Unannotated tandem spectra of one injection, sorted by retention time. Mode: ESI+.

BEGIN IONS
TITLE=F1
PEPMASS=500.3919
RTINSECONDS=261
464.2834 999
465.2853 476
233.1736 469
483.3493 412
117.0899 382
175.1340 335
124.0816 188
466.2907 188
484.3552 171
133.0873 164
251.1838 161
131.0807 124
126.0230 114
482.2908 114
END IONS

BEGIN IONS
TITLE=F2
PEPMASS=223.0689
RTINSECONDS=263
207.0311 999
209.0152 322
175.0031 205
198.9916 197
133.0136 181
177.9718 181
105.0351 173
94.0638 157
123.0861 157
155.0267 157
203.0818 157
118.9951 150
169.0334 150
171.0113 134
END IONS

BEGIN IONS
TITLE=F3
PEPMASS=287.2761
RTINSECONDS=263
226.2173 999
270.2459 129
227.2151 94
285.2771 91
134.1106 72
105.0718 63
165.1669 63
179.0343 63
130.0051 61
149.1317 61
150.0118 61
261.0936 61
266.0902 61
285.0984 61
END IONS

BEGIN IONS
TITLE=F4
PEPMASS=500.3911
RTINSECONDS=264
483.3524 999
175.1335 480
117.0903 355
233.1749 304
484.3542 285
124.0807 186
251.1864 173
464.2799 163
133.0868 160
309.2233 160
323.2544 147
234.1756 135
135.1037 125
177.1111 118
END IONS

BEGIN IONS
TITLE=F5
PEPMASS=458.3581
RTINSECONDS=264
456.1832 999
456.2205 942
221.1548 885
387.0238 885
105.0698 856
151.0803 828
146.0906 713
368.1265 713
227.1255 685
430.9378 685
133.0857 657
183.0711 657
261.2093 657
278.1488 657
END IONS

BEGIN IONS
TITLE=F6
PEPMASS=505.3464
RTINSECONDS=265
133.0866 999
326.8694 823
155.1019 793
177.1198 764
238.1812 764
375.2866 764
119.0849 735
311.1959 735
438.8568 735
101.0435 705
231.9842 705
291.1443 705
209.1614 676
243.1530 676
END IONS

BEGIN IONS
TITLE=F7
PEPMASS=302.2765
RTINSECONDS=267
266.2470 999
267.2499 173
236.2365 134
284.2564 93
183.1740 88
264.2321 54
237.2387 48
268.2499 48
200.1995 42
249.2213 39
93.0574 34
248.2365 34
285.2641 33
112.0771 25
END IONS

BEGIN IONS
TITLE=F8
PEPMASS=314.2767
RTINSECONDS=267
105.0346 999
191.1778 620
167.1383 605
278.2456 484
129.0683 424
152.1059 424
95.0722 394
241.9454 363
109.0542 348
281.1909 348
297.2188 348
150.0629 333
141.1633 318
145.0495 318
END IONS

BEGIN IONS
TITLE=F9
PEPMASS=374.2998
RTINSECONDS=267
297.2058 999
303.7703 666
340.2710 619
293.2085 571
295.1932 571
347.9494 571
372.2385 571
335.9208 547
343.0493 547
122.1021 523
144.1016 523
159.0539 500
167.1093 500
194.9652 500
END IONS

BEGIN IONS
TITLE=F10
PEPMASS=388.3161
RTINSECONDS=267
386.2834 999
311.2195 785
334.2685 518
243.1871 500
126.1019 464
159.1166 464
323.2847 446
329.2748 446
343.2408 428
373.9781 410
147.1136 393
207.1249 375
191.1778 357
209.1901 357
END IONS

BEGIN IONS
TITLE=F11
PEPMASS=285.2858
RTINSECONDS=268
109.0999 999
103.0753 868
159.1384 786
247.2414 770
173.1480 737
266.2489 720
201.1845 623
223.2084 557
243.2336 557
229.2168 541
215.1975 475
130.0958 458
194.2274 458
149.1332 442
END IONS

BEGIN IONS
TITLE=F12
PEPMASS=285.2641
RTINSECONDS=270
240.2315 999
241.2347 203
215.1731 132
175.1425 82
229.2182 80
109.1041 64
119.0848 64
147.1184 64
176.1517 57
199.1739 57
215.1118 57
270.2575 57
133.1071 52
160.1440 52
END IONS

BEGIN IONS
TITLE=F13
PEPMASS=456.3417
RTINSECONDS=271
415.1460 999
109.1062 600
105.0723 578
221.1016 578
109.0647 555
215.1061 511
339.2633 511
399.2437 511
417.2510 511
102.0552 488
127.1118 488
211.1328 488
263.1086 488
121.0981 466
END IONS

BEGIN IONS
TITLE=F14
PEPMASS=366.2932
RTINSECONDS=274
157.1209 999
262.2125 933
349.2567 685
307.2722 590
240.2303 404
126.0514 259
263.2204 246
117.0900 207
350.2559 191
175.1326 175
215.1647 147
321.2890 147
241.2375 131
308.2753 117
END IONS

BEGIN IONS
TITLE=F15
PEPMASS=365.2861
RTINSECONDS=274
349.2577 999
240.2315 255
350.2607 211
157.1214 119
307.2714 117
363.2728 76
362.7700 73
215.1634 56
351.2628 53
126.0530 43
175.1325 39
241.2341 39
355.7755 33
183.1727 27
END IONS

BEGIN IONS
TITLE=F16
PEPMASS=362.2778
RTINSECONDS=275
240.2324 999
307.2683 361
349.2552 236
355.7765 206
183.1753 202
163.0742 175
241.2358 152
262.2087 128
333.2735 105
355.2546 95
175.1347 84
359.2509 81
163.1470 78
270.1793 78
END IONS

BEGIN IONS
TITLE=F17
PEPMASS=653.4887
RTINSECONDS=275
365.2765 999
366.2785 299
240.2305 161
262.2115 132
307.2740 132
177.1094 112
547.5921 106
241.2296 103
431.8423 95
175.0967 86
204.1060 86
168.1139 83
262.1388 83
300.1912 83
END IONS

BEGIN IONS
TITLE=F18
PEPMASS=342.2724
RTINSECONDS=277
240.2321 999
283.1899 126
241.2343 104
284.1930 28
181.1582 24
199.1691 20
242.2372 11
163.0763 11
END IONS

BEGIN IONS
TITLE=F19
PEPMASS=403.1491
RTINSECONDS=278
183.0296 999
373.0844 532
211.0231 495
388.1164 495
301.0687 476
313.0725 476
163.0706 467
127.0412 420
259.0660 345
329.0622 336
343.0377 336
330.0604 327
335.9297 308
341.0341 261
END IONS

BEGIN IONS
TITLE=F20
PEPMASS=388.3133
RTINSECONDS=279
386.2891 999
95.0858 236
207.0962 172
106.0768 156
207.1763 145
167.0321 140
145.0514 134
161.0383 129
184.1782 129
311.2241 129
180.9788 124
353.9232 124
378.8922 124
257.1985 118
END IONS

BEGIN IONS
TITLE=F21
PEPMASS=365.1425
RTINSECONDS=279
363.2600 999
138.0368 911
135.1139 764
347.2709 734
163.0782 705
261.1899 705
328.2725 705
125.0947 646
126.0505 646
325.2751 646
224.8897 617
243.0971 617
351.9586 617
123.0441 588
END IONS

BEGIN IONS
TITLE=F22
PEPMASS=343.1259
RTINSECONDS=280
240.2319 999
241.2359 129
283.1898 33
328.0925 30
242.2404 26
285.0786 23
163.0737 22
105.0325 17
133.0612 17
253.0858 15
313.0634 14
181.0121 13
325.0716 13
284.0625 12
END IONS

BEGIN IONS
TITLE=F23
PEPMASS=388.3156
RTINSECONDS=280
386.2904 999
311.2216 408
131.0522 393
192.0777 378
278.1487 348
145.9704 333
271.0937 333
347.7417 333
150.0507 318
187.0793 318
350.2450 318
378.6950 318
211.0922 303
227.0505 303
END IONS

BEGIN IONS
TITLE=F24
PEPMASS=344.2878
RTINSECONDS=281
240.2315 999
342.2634 183
241.2350 169
285.2055 93
163.0737 56
283.1866 42
242.2374 37
105.0326 25
144.0978 21
286.2050 20
164.0787 19
193.0696 17
284.0673 17
287.2609 17
END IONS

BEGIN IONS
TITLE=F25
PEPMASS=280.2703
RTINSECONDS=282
250.2500 999
251.2596 695
262.2521 449
278.1880 333
120.0827 319
179.0023 319
183.0898 319
264.0962 319
265.2509 319
94.0618 304
225.0537 304
254.9588 304
140.1024 290
270.1301 290
END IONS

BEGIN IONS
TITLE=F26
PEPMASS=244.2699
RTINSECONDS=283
227.1987 999
161.1368 350
221.0443 324
198.1399 272
205.0926 272
225.1522 260
140.8659 247
218.1111 247
228.2016 208
END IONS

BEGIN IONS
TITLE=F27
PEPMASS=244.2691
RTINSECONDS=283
227.2010 999
228.2068 394
242.1928 161
111.0062 150
178.9997 139
238.0676 139
226.2125 133
111.0795 116
201.0751 116
227.1284 116
210.0709 111
95.0846 105
163.0758 105
183.1757 100
END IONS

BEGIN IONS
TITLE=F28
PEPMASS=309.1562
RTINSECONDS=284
229.0868 999
137.0574 834
162.0661 768
133.0664 703
147.0466 692
267.1046 669
235.0738 659
107.0496 648
117.0698 648
161.0605 648
178.0755 637
163.0775 560
185.0938 549
103.0550 527
END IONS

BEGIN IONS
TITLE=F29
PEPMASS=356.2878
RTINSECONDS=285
254.2469 999
297.2058 316
255.2500 188
195.1725 128
135.0446 98
209.1613 94
152.1500 90
262.2288 90
298.2016 83
254.2101 79
307.1826 79
338.2057 75
121.0958 71
131.0886 71
END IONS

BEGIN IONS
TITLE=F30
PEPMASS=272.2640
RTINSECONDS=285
254.2472 999
255.2524 229
142.9904 144
216.0138 117
229.9989 117
128.1462 113
172.9864 104
270.3098 104
134.1037 99
147.1136 99
207.0733 99
237.2278 99
256.2652 99
129.0661 94
END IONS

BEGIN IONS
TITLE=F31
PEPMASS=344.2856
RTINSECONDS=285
240.2302 999
241.2358 208
254.2472 179
163.0755 156
164.0760 72
330.9424 66
125.0970 63
259.9062 63
294.9131 61
166.9808 59
209.1182 59
313.2404 59
317.2752 59
82.0090 57
END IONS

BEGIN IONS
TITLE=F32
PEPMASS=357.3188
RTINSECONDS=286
254.2483 999
297.2067 248
163.0745 230
255.2495 191
213.1836 88
195.1730 64
263.3246 62
261.1064 51
325.0422 51
254.8192 49
303.1906 49
125.1303 47
135.1186 47
146.1121 47
END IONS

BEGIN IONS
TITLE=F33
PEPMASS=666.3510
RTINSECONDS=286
649.3071 999
155.0701 586
221.1374 551
133.0853 408
111.0433 384
177.1118 327
650.3067 240
124.0808 227
243.1482 203
265.1657 200
102.0680 189
155.0987 181
168.1062 176
146.0905 173
END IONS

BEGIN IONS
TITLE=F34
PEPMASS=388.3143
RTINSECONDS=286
324.9383 999
157.0369 793
314.8788 793
173.0753 724
386.3708 724
364.8418 689
185.1185 655
249.1480 655
296.1401 655
335.2543 655
225.0421 517
329.2390 517
END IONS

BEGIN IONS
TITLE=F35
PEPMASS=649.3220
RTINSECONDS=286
155.0700 999
133.0863 336
111.0443 195
177.1113 195
113.0585 188
156.0717 172
173.0803 145
217.1061 141
605.2877 119
221.1399 117
102.0668 106
127.0765 104
124.0791 96
155.1004 96
END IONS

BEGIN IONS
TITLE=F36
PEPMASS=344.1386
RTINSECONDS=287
240.2321 999
254.2474 426
163.0752 320
251.0779 302
155.0687 213
241.2348 159
291.0814 105
255.2516 101
259.0789 96
260.1031 90
156.0718 85
145.0164 78
342.2626 72
255.0536 69
END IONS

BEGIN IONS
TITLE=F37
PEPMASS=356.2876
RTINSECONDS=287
297.2052 999
254.2483 322
261.1012 285
298.2082 282
195.1727 228
213.1863 143
163.0767 125
327.9666 88
335.1051 88
167.1042 82
206.0619 82
111.0439 76
171.0647 73
185.1158 73
END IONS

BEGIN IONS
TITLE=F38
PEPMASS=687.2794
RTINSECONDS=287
133.0867 999
177.1108 577
243.1522 401
199.1234 369
117.0886 358
168.1084 337
190.1185 305
146.0962 240
188.1060 208
300.1887 171
441.2684 171
245.1431 166
561.4495 166
124.0784 160
END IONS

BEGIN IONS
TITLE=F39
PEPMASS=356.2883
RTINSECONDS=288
297.2068 999
195.1744 166
298.2090 132
213.1849 129
144.0999 47
299.2152 28
261.0971 25
214.1920 24
129.0819 23
177.1612 22
254.2474 21
155.0675 17
299.2653 16
196.1752 15
END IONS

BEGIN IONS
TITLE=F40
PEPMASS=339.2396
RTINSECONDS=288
283.1682 999
284.1694 229
337.1080 190
121.1014 134
142.0766 130
91.0541 98
155.0650 95
246.9406 95
151.1023 88
317.2647 88
105.0677 84
131.0819 84
135.1187 84
145.0663 84
END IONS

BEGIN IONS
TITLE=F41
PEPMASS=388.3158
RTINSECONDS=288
386.3606 999
145.0471 807
386.3006 634
329.2749 519
339.2670 461
345.2512 461
111.0775 442
267.0544 442
349.9253 442
371.2419 442
385.2853 442
300.1705 423
331.2476 423
155.0922 403
END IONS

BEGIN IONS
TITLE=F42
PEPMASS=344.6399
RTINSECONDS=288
240.2320 999
163.0741 205
155.0716 97
164.0768 91
241.2362 67
145.0208 45
267.1714 45
295.2206 45
199.1711 43
227.2154 43
242.2367 43
103.0740 41
135.0239 41
251.0723 41
END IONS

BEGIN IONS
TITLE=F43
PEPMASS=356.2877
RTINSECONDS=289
297.2054 999
298.2062 210
195.1743 135
213.1822 110
214.1877 72
144.0992 59
129.0797 54
339.0363 49
111.0804 43
217.0818 43
196.1777 37
136.9994 35
169.0890 35
300.2083 35
END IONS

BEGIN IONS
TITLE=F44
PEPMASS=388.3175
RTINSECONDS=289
145.0462 999
363.2335 874
248.9033 500
309.2140 500
216.1220 458
223.0629 458
341.2473 458
325.9498 437
330.2352 437
155.0105 416
188.9304 416
232.9360 416
285.0816 416
347.2600 416
END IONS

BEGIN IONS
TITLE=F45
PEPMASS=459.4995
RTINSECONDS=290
230.2489 999
231.2497 207
232.2556 63
135.0748 49
457.3228 42
131.0842 41
426.3278 41
205.0756 39
249.1155 39
352.7126 37
367.9244 37
390.0021 37
177.1083 36
257.0520 36
END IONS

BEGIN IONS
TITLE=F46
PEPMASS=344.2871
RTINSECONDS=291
240.2319 999
285.2030 567
163.0743 284
241.2350 208
286.2077 136
242.2394 88
342.2652 74
183.1758 70
98.0976 55
294.1797 53
195.1402 51
109.0481 49
240.2785 49
329.8380 49
END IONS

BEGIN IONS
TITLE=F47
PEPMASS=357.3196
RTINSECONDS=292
254.2476 999
297.2033 208
163.0750 116
255.2504 114
105.0340 35
355.2885 35
234.2305 30
282.2122 30
303.0987 30
299.1485 29
195.0264 28
300.8668 28
240.8891 27
256.2527 27
END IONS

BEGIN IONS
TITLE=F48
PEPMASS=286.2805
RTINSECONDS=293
268.2659 999
240.2322 774
150.0825 625
113.0601 600
129.1272 600
188.1742 600
199.0955 600
230.2463 600
117.9313 574
135.1156 574
284.7528 574
101.0655 500
201.0591 500
137.1298 475
END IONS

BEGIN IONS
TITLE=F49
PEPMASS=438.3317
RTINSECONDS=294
277.2097 999
379.2603 932
358.2981 866
413.3657 866
304.2870 799
287.1143 766
304.9498 733
307.1305 699
118.0372 666
123.0464 666
213.0206 666
337.3035 666
347.2565 666
379.2294 666
END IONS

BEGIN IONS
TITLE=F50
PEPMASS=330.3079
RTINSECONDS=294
294.2779 999
295.2797 387
149.0606 245
312.2863 178
277.2079 162
105.0327 154
265.2687 146
141.0902 134
264.2693 122
134.0968 115
98.9850 107
248.0039 107
311.2626 107
323.2597 107
END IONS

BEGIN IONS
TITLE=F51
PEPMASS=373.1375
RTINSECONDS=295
343.0799 999
211.0179 835
183.0275 795
315.0862 795
165.0187 774
300.0637 734
283.0544 673
127.0486 571
371.2389 571
342.2985 550
298.0478 510
136.0423 489
299.0108 489
117.0693 469
END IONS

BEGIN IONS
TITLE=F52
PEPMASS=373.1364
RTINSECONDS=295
358.1039 999
183.0286 942
371.2383 842
211.0204 757
343.0789 728
327.0472 585
193.0113 571
272.0648 543
299.0543 485
371.1706 485
300.0569 457
228.0398 386
99.0549 371
212.0553 371
END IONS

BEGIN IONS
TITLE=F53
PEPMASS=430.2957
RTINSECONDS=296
428.2507 999
135.1094 930
96.9999 896
428.6750 793
207.0963 758
385.2892 758
389.2290 758
329.1775 724
419.2108 724
233.1241 689
387.1607 689
396.2212 689
119.0089 655
149.0612 655
END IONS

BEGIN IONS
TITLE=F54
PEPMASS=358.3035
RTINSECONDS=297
356.2769 999
297.2049 394
299.2198 179
298.2083 119
163.0753 115
105.0321 111
191.1072 81
342.3022 75
214.2060 56
255.1240 56
213.1855 54
308.2324 52
336.9128 48
189.1655 46
END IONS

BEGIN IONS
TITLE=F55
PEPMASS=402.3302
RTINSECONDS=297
334.9414 999
400.3018 965
339.3549 930
268.2220 861
323.9285 861
163.1088 793
359.9482 793
301.1771 723
241.8898 689
254.0264 689
373.2173 655
360.2555 620
400.3474 620
347.1515 586
END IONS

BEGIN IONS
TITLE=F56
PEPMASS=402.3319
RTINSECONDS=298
400.3023 999
252.8901 817
378.8281 788
257.2506 696
197.1198 666
256.1125 666
300.9080 666
355.2262 666
399.3270 666
196.1718 636
174.0864 606
221.1547 606
231.1431 606
107.9732 575
END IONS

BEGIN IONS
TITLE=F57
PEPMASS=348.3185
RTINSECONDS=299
330.2995 999
331.3028 301
312.2894 233
294.2807 182
253.2759 169
332.3105 144
102.0544 131
325.2430 123
132.1036 110
274.1577 110
182.1066 106
127.1108 102
109.0979 97
169.1251 97
END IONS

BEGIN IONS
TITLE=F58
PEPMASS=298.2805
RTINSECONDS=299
280.2617 999
281.2697 290
257.2480 209
275.2531 121
239.1600 114
239.2348 114
240.1643 98
250.2538 82
245.0664 78
137.1344 72
258.2484 72
136.1211 69
167.0373 69
238.2487 69
END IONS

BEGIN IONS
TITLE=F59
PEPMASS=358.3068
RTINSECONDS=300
299.2213 999
356.2739 682
163.0746 523
105.0345 411
297.2061 374
300.2253 280
298.2080 271
121.1067 262
242.1124 243
135.1186 224
329.9570 215
216.1950 205
163.0275 196
169.1975 196
END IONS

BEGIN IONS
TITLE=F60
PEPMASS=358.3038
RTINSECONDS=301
299.2194 999
163.0741 758
356.2753 369
340.2856 288
215.1965 275
297.2071 255
197.1906 248
105.0337 241
147.1185 181
149.1340 181
144.1005 174
323.2758 174
274.0886 161
342.1367 161
END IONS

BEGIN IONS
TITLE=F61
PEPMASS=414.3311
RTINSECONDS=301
310.2728 999
283.2350 697
412.2063 697
395.7437 604
272.1304 581
113.0643 534
227.1405 534
144.0957 511
205.1924 488
321.2469 488
381.1055 488
214.1158 464
229.0502 464
241.1977 464
END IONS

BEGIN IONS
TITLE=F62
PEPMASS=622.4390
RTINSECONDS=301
221.1400 999
546.6479 874
569.8758 843
335.9902 812
412.2628 780
495.4451 780
272.1436 749
233.0786 718
491.7128 718
245.9356 687
480.1690 687
481.1105 687
200.1544 655
253.0135 655
END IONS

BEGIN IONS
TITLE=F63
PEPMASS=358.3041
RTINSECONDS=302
299.2209 999
163.0748 825
300.2260 404
105.0357 309
144.1020 269
197.1866 213
356.2795 157
155.1096 152
306.2635 146
314.1068 135
113.1299 129
295.1923 129
153.0858 123
184.0813 123
END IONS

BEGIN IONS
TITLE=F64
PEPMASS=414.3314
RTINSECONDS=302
412.3004 999
389.2840 810
97.1017 729
310.1517 675
209.1377 648
352.8733 648
225.9824 621
372.2310 621
388.8800 621
137.1274 594
258.1338 594
302.1198 594
217.1609 567
199.0533 540
END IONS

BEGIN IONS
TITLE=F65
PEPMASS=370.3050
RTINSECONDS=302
311.2216 999
368.2799 937
209.1941 407
312.3193 333
329.9391 271
368.3277 271
135.1187 259
191.1779 259
343.8416 259
227.1285 247
251.0818 247
260.2367 247
309.2036 247
313.2018 247
END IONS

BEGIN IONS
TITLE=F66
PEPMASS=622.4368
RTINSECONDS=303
337.1001 999
177.1146 924
351.3922 799
292.7764 749
390.2653 724
532.9341 724
566.2935 724
620.3883 649
543.3619 599
592.8122 599
110.0719 574
135.0909 574
165.1669 574
461.0591 574
END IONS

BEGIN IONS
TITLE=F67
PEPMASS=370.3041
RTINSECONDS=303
368.2769 999
311.2212 610
312.2255 190
309.2052 170
135.1163 128
209.1903 82
210.1920 82
85.0341 79
331.9136 77
237.0564 74
323.9249 74
200.0615 68
254.2499 68
223.0777 65
END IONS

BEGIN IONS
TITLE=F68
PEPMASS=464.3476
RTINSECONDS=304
257.2496 999
362.0370 902
242.0567 805
338.1911 805
302.0298 773
351.8468 773
379.1788 773
446.2343 773
151.1120 741
240.0873 741
119.0848 709
131.0815 709
234.0964 709
461.2244 709
END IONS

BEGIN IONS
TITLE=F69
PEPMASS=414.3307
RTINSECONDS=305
119.0857 999
412.3029 523
95.0865 446
355.2459 446
142.0813 400
181.0510 384
260.0858 369
354.2750 369
167.1118 338
398.6836 338
400.3526 338
97.0978 323
113.9741 323
120.0871 323
END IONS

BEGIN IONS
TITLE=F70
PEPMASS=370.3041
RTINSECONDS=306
311.2206 999
312.2248 227
209.1892 192
227.2007 74
254.2480 62
210.1922 58
241.1451 43
109.0985 39
313.2313 39
144.1017 38
329.1357 37
368.2723 36
191.1801 35
192.1861 34
END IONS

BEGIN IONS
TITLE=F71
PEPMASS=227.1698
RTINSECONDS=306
153.1264 999
149.1321 826
135.1161 429
209.1528 422
151.1111 376
195.1378 357
177.1265 352
154.1298 251
150.1355 189
139.0722 170
93.0681 168
107.0838 149
121.0993 149
196.1370 144
END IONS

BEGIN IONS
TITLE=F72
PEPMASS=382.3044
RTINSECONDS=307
323.2217 999
324.2302 250
359.2356 222
360.2468 208
250.1563 187
363.2258 180
241.1235 173
149.1364 166
305.9120 166
121.0980 160
253.0924 160
147.1165 153
316.0865 153
323.0810 153
END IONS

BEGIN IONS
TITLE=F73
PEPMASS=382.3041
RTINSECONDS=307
323.2211 999
221.1854 437
324.2234 210
265.1667 122
297.0989 122
371.9892 113
276.1430 109
147.1188 101
231.1219 101
325.2323 101
127.0211 97
149.1316 97
215.1265 97
241.1482 97
END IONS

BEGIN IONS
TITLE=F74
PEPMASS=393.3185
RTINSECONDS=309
290.2417 999
335.3052 753
126.0540 721
268.2666 655
355.2750 590
306.9249 491
177.0924 442
149.0200 426
205.0813 426
119.0827 377
263.2349 377
338.9302 377
391.2723 377
302.1578 360
END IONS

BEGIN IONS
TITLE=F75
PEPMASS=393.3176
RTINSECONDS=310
335.3039 999
290.2416 944
268.2651 411
291.2510 368
126.0527 233
390.8055 233
311.9224 166
309.2735 159
343.2188 159
377.2715 159
334.2610 153
390.6542 153
306.9876 147
330.0294 147
END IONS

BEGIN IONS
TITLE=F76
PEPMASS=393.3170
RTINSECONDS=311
290.2430 999
268.2579 699
349.3157 656
335.3005 628
149.0234 500
253.1464 471
342.3502 428
122.9913 371
280.0487 371
328.2620 343
113.1278 328
126.0493 328
390.3046 328
269.2585 300
END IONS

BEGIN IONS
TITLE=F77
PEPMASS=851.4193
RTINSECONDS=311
437.1923 999
438.1971 241
439.1909 110
393.3090 80
119.0864 64
435.2783 43
493.6502 40
536.9439 37
759.1690 37
371.3212 36
199.1263 34
316.3212 34
832.8553 34
228.0043 33
END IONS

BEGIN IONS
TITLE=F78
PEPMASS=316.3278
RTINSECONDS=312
314.3228 999
149.0604 603
300.2873 591
269.2651 341
282.2771 219
106.0859 195
240.2353 183
95.0866 146
105.0353 146
145.0759 140
278.2172 140
107.0881 134
149.1341 134
252.2425 134
END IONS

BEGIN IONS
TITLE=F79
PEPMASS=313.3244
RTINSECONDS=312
268.2616 999
149.0598 372
269.2668 346
253.2033 192
201.0922 167
105.0373 160
106.0857 154
180.9335 147
117.0715 141
131.1070 141
207.0477 141
241.8806 141
295.2309 141
123.0795 134
END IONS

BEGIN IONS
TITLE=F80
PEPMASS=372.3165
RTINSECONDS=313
268.2628 999
370.2939 453
269.2660 284
311.2206 134
209.1889 40
312.2233 39
313.2386 32
210.1902 21
129.0820 20
290.0748 20
159.9680 19
183.2110 18
269.9865 18
137.1310 17
END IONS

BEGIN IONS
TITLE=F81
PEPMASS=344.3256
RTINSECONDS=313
308.2928 999
240.2302 270
309.2978 218
326.3069 206
241.2329 174
105.0336 142
327.3035 113
163.0754 110
292.2732 107
242.2476 99
315.1895 96
306.2761 93
278.2823 90
279.2866 87
END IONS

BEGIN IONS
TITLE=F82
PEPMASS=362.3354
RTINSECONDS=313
344.3145 999
345.3170 381
326.3080 285
308.2924 160
105.0323 150
163.0777 128
327.3105 112
342.3035 106
243.1004 93
343.1451 90
227.2424 77
249.2579 77
360.2501 77
102.0565 74
END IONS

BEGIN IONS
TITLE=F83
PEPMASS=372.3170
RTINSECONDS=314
268.2628 999
370.2947 317
269.2673 217
311.2223 62
313.2363 45
370.3521 27
161.1393 21
369.2259 21
107.0877 20
229.1946 20
269.3139 20
270.2714 20
279.1377 20
317.2151 20
END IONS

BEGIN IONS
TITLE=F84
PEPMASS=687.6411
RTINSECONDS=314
344.3129 999
308.2926 401
326.3041 202
306.2799 171
346.3232 164
309.2982 120
345.3197 111
278.2889 107
685.4155 104
251.1258 92
213.1278 76
135.1186 73
337.1062 73
344.3983 73
END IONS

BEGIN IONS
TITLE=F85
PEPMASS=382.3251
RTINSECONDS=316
173.1526 999
365.2885 604
115.1116 395
231.1940 236
325.2331 197
174.1579 194
117.0892 159
366.2932 151
360.2456 135
125.0971 128
175.1358 112
300.2706 112
251.1928 97
325.0605 89
END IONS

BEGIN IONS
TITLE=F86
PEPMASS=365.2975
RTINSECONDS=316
173.1530 999
290.1292 538
323.7105 480
347.0047 480
84.0307 461
207.1394 461
198.9693 442
262.1293 442
264.1837 442
308.0023 423
115.1107 403
173.0441 403
323.9395 403
328.1793 403
END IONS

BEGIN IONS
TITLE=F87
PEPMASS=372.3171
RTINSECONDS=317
268.2637 999
313.2364 688
370.2951 480
269.2691 453
147.9493 111
311.2193 111
325.2935 111
352.1249 107
123.0817 102
183.0981 102
148.1210 98
158.9237 98
175.0954 98
107.0827 93
END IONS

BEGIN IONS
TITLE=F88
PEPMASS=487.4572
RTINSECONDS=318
244.2259 999
387.0006 159
266.2087 134
446.2784 134
161.0941 114
207.9987 114
422.3554 114
427.7989 114
109.1000 109
157.1293 109
209.1184 109
274.2040 109
399.1486 109
450.2968 109
END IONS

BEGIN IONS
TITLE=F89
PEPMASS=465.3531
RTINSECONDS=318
157.1222 999
117.0905 232
215.1651 193
115.0758 179
99.0804 91
158.1259 88
175.1315 85
403.1625 73
273.2043 70
159.1364 55
106.0790 50
233.1753 50
216.1624 46
463.3248 43
END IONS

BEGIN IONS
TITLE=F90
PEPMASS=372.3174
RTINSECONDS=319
268.2630 999
313.2358 440
370.2927 411
269.2692 272
265.9641 139
335.9285 119
340.1724 119
317.1056 105
317.8885 105
325.2111 105
212.2089 100
193.1974 96
209.0351 96
355.2040 96
END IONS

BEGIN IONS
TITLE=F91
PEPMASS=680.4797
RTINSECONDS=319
337.1014 999
314.8650 793
175.1358 764
135.0795 734
251.0757 734
677.6546 734
103.0176 705
365.1883 705
389.2474 676
583.0748 676
618.7755 676
168.1004 646
183.0121 646
366.1366 646
END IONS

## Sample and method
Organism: Homo sapiens
Instrument: maXis
Study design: Skin swabs from two human subjects were collected over a grid of body sites and time points to map molecules across the skin surface. Beauty products, chemical standards, cosmetic ingredients, human cells and microbe extracts were run as references for molecular networking.
Material: skin swab
Title: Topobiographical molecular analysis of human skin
